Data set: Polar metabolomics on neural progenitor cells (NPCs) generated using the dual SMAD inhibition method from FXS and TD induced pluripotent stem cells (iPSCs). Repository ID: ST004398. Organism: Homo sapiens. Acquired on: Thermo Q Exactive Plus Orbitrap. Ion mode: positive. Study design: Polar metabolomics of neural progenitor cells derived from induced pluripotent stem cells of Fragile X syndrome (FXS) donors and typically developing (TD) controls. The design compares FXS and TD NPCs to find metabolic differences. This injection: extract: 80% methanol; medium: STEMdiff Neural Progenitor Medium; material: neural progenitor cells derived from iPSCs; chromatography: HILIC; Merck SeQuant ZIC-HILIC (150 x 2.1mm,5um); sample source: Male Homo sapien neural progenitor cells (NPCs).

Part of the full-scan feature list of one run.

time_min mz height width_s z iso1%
4.88 229.154 1.1e5 17 - -
4.88 93.070 9.1e4 14 - -
4.88 206.067 7.3e4 50 - -
4.90 276.144 2.0e5 20 - -
4.90 290.134 7.3e4 16 - -
4.90 204.087 5.1e4 24 - -
4.93 209.069 1.0e5 23 - -
4.93 269.074 7.7e4 10 - -
4.93 186.113 6.4e4 9 - -
4.93 329.182 4.9e4 13 - -
4.95 294.154 6.3e5 21 1 14
4.95 189.073 3.8e5 13 - -
4.95 155.107 6.8e4 27 - -
4.95 382.876 5.1e4 10 - -
4.98 236.073 5.4e4 26 - -
5.00 159.028 8.0e4 14 - -
5.00 70.066 6.5e4 14 - -
5.00 147.113 4.7e4 23 - -
5.00 223.173 4.6e4 14 - -
5.02 139.098 2.4e5 17 - -
5.02 107.061 1.6e5 30 - -
5.02 242.175 1.6e5 78 - -
5.02 144.927 1.5e5 21 - -
5.02 206.040 1.5e5 14 - -
5.02 71.074 1.3e5 6 - -
5.02 217.105 1.1e5 24 - -
5.02 261.110 1.1e5 24 - -
5.02 316.136 9.8e4 20 - -
5.02 105.111 7.0e4 11 - -
5.02 108.081 6.7e4 27 - -
5.02 122.006 5.7e4 10 - -
5.02 226.122 4.7e4 13 - -
5.02 148.112 4.2e4 13 - -
5.05 137.046 7.3e5 16 - -
5.05 144.065 4.4e5 21 - -
5.05 120.066 3.9e5 20 - -
5.05 124.041 7.1e4 27 - -
5.05 253.121 6.4e4 10 - -
5.07 102.055 1.7e5 26 - -
5.07 178.108 9.0e4 112 - -
5.07 322.106 5.8e4 13 - -
5.07 211.096 5.5e4 24 - -
5.07 111.044 5.3e4 17 - -
5.07 231.098 5.1e4 10 - -
5.07 154.123 5.0e4 16 - -
5.07 147.055 4.4e4 10 - -
5.07 168.102 4.3e4 11 - -
5.10 128.954 5.4e5 20 - -
5.10 141.051 8.4e4 44 - -
5.10 227.139 6.4e4 26 - -
5.10 322.910 4.3e4 14 - -
5.10 212.033 3.4e4 9 - -
5.12 201.052 8.0e4 17 - -
5.12 153.091 4.6e4 14 - -
5.14 122.081 3.8e5 61 - -
5.14 164.038 2.2e5 14 - -
5.14 284.197 1.6e5 41 - -
5.14 100.022 8.4e4 16 - -
5.14 186.076 7.3e4 31 - -
5.14 400.244 6.2e4 23 - -
5.14 94.045 4.5e4 17 - -
5.14 264.196 4.2e4 14 - -
5.14 708.511 3.6e4 10 - -
5.17 129.102 4.4e5 16 - -
5.17 146.027 2.3e5 14 - -
5.17 212.106 6.4e4 10 - -
5.17 316.954 5.4e4 7 - -
5.17 173.082 4.6e4 11 - -
5.19 262.165 2.8e5 19 - -
5.19 407.269 2.2e5 65 - -
5.19 339.264 1.2e5 40 - -
5.19 148.060 1.0e5 16 - -
5.19 121.076 5.8e4 11 - -
5.19 203.223 4.4e4 9 - -
5.19 251.089 4.1e4 14 - -
5.21 203.103 1.6e5 17 - -
5.21 217.154 1.4e5 13 - -
5.21 212.164 8.3e4 63 - -
5.21 112.095 7.1e4 7 - -
5.21 182.190 5.5e4 14 - -
5.21 382.877 5.3e4 11 - -
5.21 216.123 4.2e4 11 - -
5.24 132.116 9.8e4 13 - -
5.24 258.108 6.9e4 11 - -
5.24 194.154 4.6e4 29 - -
5.24 179.126 4.2e4 9 - -
5.24 155.093 3.8e4 9 - -
5.26 176.066 5.8e5 11 - -
5.26 200.176 3.7e5 14 - -
5.26 216.058 1.5e5 13 - -
5.26 236.124 1.4e5 11 - -
5.26 514.751 1.3e5 23 2 47
5.26 329.142 1.2e5 9 - -
5.26 192.024 1.1e5 13 - -
5.26 370.233 1.1e5 13 - -
5.26 326.192 9.9e4 7 - -
5.26 214.099 9.7e4 50 - -
5.26 235.090 9.7e4 13 - -
5.26 253.085 9.1e4 21 - -
5.26 353.209 9.0e4 13 - -
5.26 260.124 8.4e4 14 - -
5.26 269.211 6.9e4 11 - -
5.26 140.071 6.4e4 21 - -
5.26 286.237 4.4e4 16 - -
5.29 126.066 3.8e5 164 - -
5.29 190.107 3.1e5 72 - -
5.29 193.095 2.4e5 38 - -
5.29 208.100 1.1e5 18 - -
5.29 137.071 1.1e5 17 - -
5.29 348.174 1.0e5 9 - -
5.29 400.887 6.3e4 30 - -
5.29 601.334 5.7e4 24 - -
5.29 144.077 5.7e4 13 - -
5.29 184.073 5.0e4 17 - -
5.31 173.128 3.3e5 14 - -
5.31 158.081 1.5e5 17 - -
5.31 210.079 1.2e5 13 - -
5.31 221.092 8.3e4 10 - -
5.31 301.171 6.5e4 21 - -
5.31 199.169 4.5e4 20 - -
5.33 132.095 1.3e5 10 - -
5.33 243.185 1.2e5 6 - -
5.33 312.111 9.6e4 9 - -
5.33 107.967 8.8e4 7 - -
5.33 153.102 7.9e4 33 - -
5.33 198.123 7.5e4 10 - -
5.33 169.097 5.7e4 27 - -
5.33 188.107 5.5e4 10 - -
5.36 179.064 2.1e5 184 - -
5.36 206.147 1.7e5 177 - -
5.38 140.082 5.6e5 102 - -
5.38 240.180 4.4e5 18 - -
5.38 263.083 4.2e5 14 - -
5.38 279.059 4.0e5 18 - -
5.38 235.075 3.6e5 16 - -
5.38 278.065 2.6e5 8 - -
5.38 279.093 2.0e5 4 - -
5.38 245.136 1.7e5 18 - -
5.38 168.077 1.5e5 11 - -
5.38 220.069 1.4e5 7 - -
5.38 360.179 1.3e5 7 - -
5.38 80.050 1.0e5 27 - -
5.38 127.123 5.7e4 10 - -
5.40 302.114 5.0e5 8 - -
5.40 479.178 4.1e5 7 - -
5.40 264.155 3.0e5 8 - -
5.40 521.169 2.6e5 6 - -
5.40 188.176 1.1e5 47 - -
5.43 501.182 7.0e5 13 - -
5.43 202.071 5.1e5 10 - -
5.43 409.211 2.6e5 7 - -
5.43 145.049 1.7e5 4 - -
5.43 76.076 1.6e5 7 - -
5.45 184.060 6.4e5 14 - -
5.45 607.238 4.4e5 10 - -
5.45 111.075 3.4e5 17 - -
5.45 133.101 2.6e5 10 - -
5.45 154.097 2.4e5 24 - -
5.47 400.175 3.6e5 10 - -
5.47 81.920 2.5e5 6 - -
5.50 516.163 2.9e5 30 - -
5.50 228.232 2.7e5 171 - -
5.50 93.045 2.6e5 10 - -
5.52 239.133 7.2e5 6 - -
5.52 953.902 4.2e5 14 - -
5.52 133.079 3.5e5 219 - -
5.52 753.255 3.4e5 30 - -
5.52 460.215 2.8e5 11 - -
5.52 70.065 2.5e5 11 - -
5.54 174.149 7.0e5 15 - -
5.54 85.029 5.4e5 14 - -
5.54 144.102 2.7e5 20 - -
5.54 201.087 2.7e5 17 - -
5.54 84.081 2.6e5 8 - -
5.54 237.091 2.3e5 15 - -
5.57 215.154 4.6e5 10 - -
5.57 79.478 4.5e5 14 - -
5.57 481.195 4.4e5 18 - -
5.57 482.313 3.2e5 14 - -
5.57 81.976 2.4e5 14 - -
5.59 119.300 5.3e5 18 - -
5.59 726.287 4.4e5 23 - -
5.59 193.122 2.2e5 276 - -
5.61 242.098 4.8e5 20 - -
5.64 122.071 6.5e5 268 - -
5.64 115.123 3.8e5 57 - -
5.64 472.175 2.9e5 44 - -
5.66 481.206 5.2e5 18 - -
5.69 977.382 4.8e5 24 - -
5.69 221.095 4.2e5 13 - -
5.69 200.184 3.3e5 381 - -
5.71 148.097 1.3e5 24 - -
5.73 119.090 6.3e5 13 - -
5.73 760.585 2.7e5 16 - -
5.76 607.739 2.8e5 13 - -
5.76 409.211 2.4e5 13 - -
5.76 146.060 2.1e5 16 - -
5.76 120.081 2.0e5 44 - -
5.76 164.092 1.8e5 14 - -
5.76 151.058 1.8e5 6 - -
5.78 102.055 3.5e5 16 - -
5.78 81.920 2.6e5 6 - -
5.78 138.066 2.2e5 8 - -
5.78 129.066 1.9e5 17 - -
5.80 398.232 1.5e5 113 - -
5.80 96.056 8.0e4 46 - -
5.83 172.060 5.6e5 14 - -
5.83 759.267 4.2e5 8 - -
5.83 332.331 2.5e5 6 - -
5.83 710.274 1.9e5 10 - -
5.83 304.300 1.9e5 28 - -
5.83 157.079 1.9e5 7 - -
5.83 270.315 1.9e5 24 - -
5.83 269.099 1.9e5 46 - -
5.83 163.075 1.8e5 56 - -
5.83 280.138 1.6e5 18 - -
5.83 202.108 1.6e5 26 - -
5.83 168.069 1.4e5 19 - -
5.83 531.124 1.3e5 7 - -
5.83 279.101 1.2e5 7 - -
5.83 120.066 1.2e5 47 - -
5.83 156.042 1.2e5 6 - -
5.83 105.045 1.0e5 9 - -
5.83 240.142 8.7e4 47 - -
5.83 135.067 7.7e4 43 - -
5.85 192.138 2.1e5 118 - -
5.85 163.098 1.7e5 40 - -
5.85 301.171 1.6e5 17 - -
5.85 201.087 1.5e5 16 - -
5.85 298.347 1.4e5 13 - -
5.85 220.118 1.4e5 36 - -
5.85 120.102 1.3e5 9 - -
5.85 179.093 1.0e5 47 - -
5.85 150.103 9.8e4 6 - -
5.85 180.102 7.4e4 44 - -
5.85 371.192 6.9e4 10 - -
5.87 158.096 6.6e5 49 - -
5.87 302.114 6.4e5 18 - -
5.87 146.980 4.6e5 6 - -
5.87 109.076 3.9e5 21 - -
5.87 127.087 3.7e5 114 - -
5.87 240.180 3.6e5 10 - -
5.87 215.154 3.6e5 10 - -
5.87 169.133 3.5e5 10 - -
5.87 521.171 3.2e5 9 - -
5.87 155.154 2.9e5 7 - -
5.87 113.071 2.8e5 64 - -
5.87 126.066 2.8e5 113 - -
5.87 129.139 2.7e5 9 - -
5.87 171.076 2.3e5 16 - -
5.87 123.092 1.7e5 7 - -
5.87 149.074 1.7e5 6 - -
5.87 125.107 1.6e5 7 - -
5.87 234.144 1.6e5 10 - -
5.87 148.087 1.5e5 53 - -
5.87 143.118 1.5e5 13 - -
5.87 141.066 1.4e5 24 - -
5.87 360.180 1.4e5 20 - -
5.87 118.065 1.3e5 20 - -
5.87 164.082 1.2e5 20 - -
5.87 245.135 1.2e5 10 - -
5.87 155.118 1.1e5 24 - -
5.87 166.097 1.0e5 53 - -
5.87 126.103 9.0e4 46 - -
5.87 137.071 9.0e4 43 - -
5.87 449.168 8.5e4 7 - -
5.87 178.097 7.5e4 41 - -
5.87 173.165 6.5e4 43 - -
5.87 132.081 6.3e4 7 - -
5.87 153.066 6.1e4 37 - -
5.87 112.022 5.3e4 34 - -
5.90 211.069 3.7e5 13 - -
5.90 601.334 3.4e5 26 1 43
5.90 172.112 2.0e5 104 - -
5.90 84.056 1.4e5 68 - -
5.90 89.071 1.3e5 49 - -
5.90 237.320 9.3e4 10 - -
5.90 151.087 7.9e4 43 - -
5.90 270.217 7.4e4 29 - -
5.90 312.167 6.1e4 11 - -
5.92 543.151 1.6e5 10 - -
5.92 349.697 1.5e5 11 - -
5.92 246.108 9.0e4 9 - -
5.94 106.050 7.2e5 10 - -
5.94 299.043 1.7e5 24 - -
5.94 88.040 1.2e5 14 - -
5.94 354.078 1.1e5 17 - -
5.94 159.157 8.9e4 47 - -
5.94 168.077 7.1e4 46 - -
5.94 301.672 7.0e4 9 - -
5.94 560.470 6.6e4 43 - -
5.94 734.568 4.8e4 16 - -
5.97 379.238 4.5e5 65 1 32
5.97 192.024 3.4e5 14 - -
5.97 119.086 2.7e5 29 - -
5.97 190.107 2.6e5 64 - -
5.97 121.040 7.0e4 14 - -
5.97 301.068 6.7e4 23 - -
5.97 200.201 5.3e4 37 - -
5.97 187.071 5.2e4 6 - -
5.97 211.133 4.9e4 21 - -
5.97 135.080 4.8e4 14 - -
5.97 207.998 4.7e4 10 - -
5.97 161.092 4.6e4 7 - -
5.97 197.129 4.2e4 14 - -
5.99 514.249 5.1e5 54 2 62
5.99 227.064 2.7e5 14 - -
5.99 482.191 2.1e5 13 1 30
5.99 222.097 1.7e5 17 - -
5.99 258.108 1.3e5 17 - -
5.99 471.206 9.5e4 14 - -
5.99 525.240 8.4e4 34 - -
5.99 149.071 7.0e4 44 - -
5.99 250.140 6.9e4 7 - -
5.99 192.050 6.7e4 30 - -
5.99 190.050 6.1e4 27 - -
5.99 190.083 6.0e4 7 - -
5.99 111.044 4.8e4 31 - -
6.02 205.082 4.0e5 14 - -
6.02 204.087 3.9e5 33 - -
6.02 277.199 3.7e5 54 - -
6.02 186.076 1.9e5 30 - -
6.02 284.197 1.5e5 43 - -
6.02 267.154 1.0e5 16 - -
6.02 362.211 9.4e4 31 - -
6.02 448.290 7.0e4 46 - -
6.02 158.081 7.0e4 21 - -
6.02 124.076 6.8e4 40 - -
6.02 201.123 6.1e4 26 - -
6.02 452.105 5.9e4 9 - -
6.02 286.237 5.2e4 24 - -
6.04 244.092 4.7e5 14 - -
6.04 266.074 2.0e5 14 - -
6.04 323.062 8.8e4 24 - -
6.04 251.070 4.8e4 11 - -
6.04 282.048 4.7e4 7 - -
6.04 283.057 4.4e4 11 - -
6.06 176.092 8.6e4 43 - -
6.06 237.196 5.6e4 36 - -
6.06 399.236 4.6e4 14 - -
6.09 186.222 7.4e4 44 - -
6.09 112.076 5.3e4 34 - -
6.09 144.077 4.3e4 14 - -
6.09 223.155 3.8e4 9 - -
6.11 157.061 3.5e5 16 - -
6.11 407.269 2.5e5 49 - -
6.11 339.264 1.7e5 47 - -
6.11 194.102 8.5e4 19 - -
6.11 170.118 8.2e4 36 - -
6.11 182.118 4.6e4 16 - -
6.14 116.062 6.9e4 30 - -
6.14 205.118 5.9e4 13 - -
6.16 209.154 5.0e4 17 - -
6.16 78.956 4.7e4 19 - -
6.16 169.097 4.2e4 20 - -
6.18 116.127 4.6e4 21 - -
6.18 124.044 4.5e4 11 - -
6.18 223.173 3.6e4 9 - -
6.21 187.108 4.7e5 21 - -
6.21 158.027 2.9e5 39 - -
6.21 141.051 1.4e5 47 - -
6.21 186.944 8.5e4 9 - -
6.21 254.102 6.9e4 10 - -
6.21 244.098 5.8e4 19 - -
6.21 82.014 5.8e4 39 - -
6.21 120.972 5.2e4 14 - -
6.21 252.144 5.1e4 21 - -
6.21 242.113 4.6e4 19 - -
6.23 128.954 5.8e5 33 - -
6.23 152.057 2.8e5 13 - -
6.23 302.123 2.0e5 16 - -
6.23 144.927 1.6e5 24 - -
6.23 150.077 8.8e4 27 - -
6.23 166.065 8.2e4 49 - -
6.23 174.039 6.8e4 10 - -
6.23 115.095 3.7e4 13 - -
6.25 216.030 4.3e5 21 - -
6.25 238.012 1.3e5 26 - -
6.25 227.114 1.1e5 30 - -
6.25 122.006 9.1e4 33 - -
6.25 143.040 5.5e4 33 - -
6.25 165.113 4.9e4 14 - -
6.28 146.027 4.2e5 24 - -
6.28 203.139 8.8e4 11 - -
6.28 166.107 7.2e4 9 - -
6.28 382.876 7.0e4 27 - -
6.28 224.113 6.3e4 19 - -
6.28 188.111 4.6e4 11 - -
6.30 100.022 1.2e5 21 - -
6.30 535.295 1.1e5 27 - -
6.30 176.143 6.5e4 39 - -
6.30 269.211 5.7e4 16 - -
6.30 223.155 5.0e4 17 - -
6.30 156.991 4.5e4 11 - -
6.30 205.086 4.0e4 10 - -
6.30 252.048 3.7e4 11 - -
6.33 244.079 4.5e5 26 1 11
6.33 257.074 2.1e5 13 - -
6.33 174.998 1.1e5 19 - -
6.33 198.112 5.9e4 30 - -
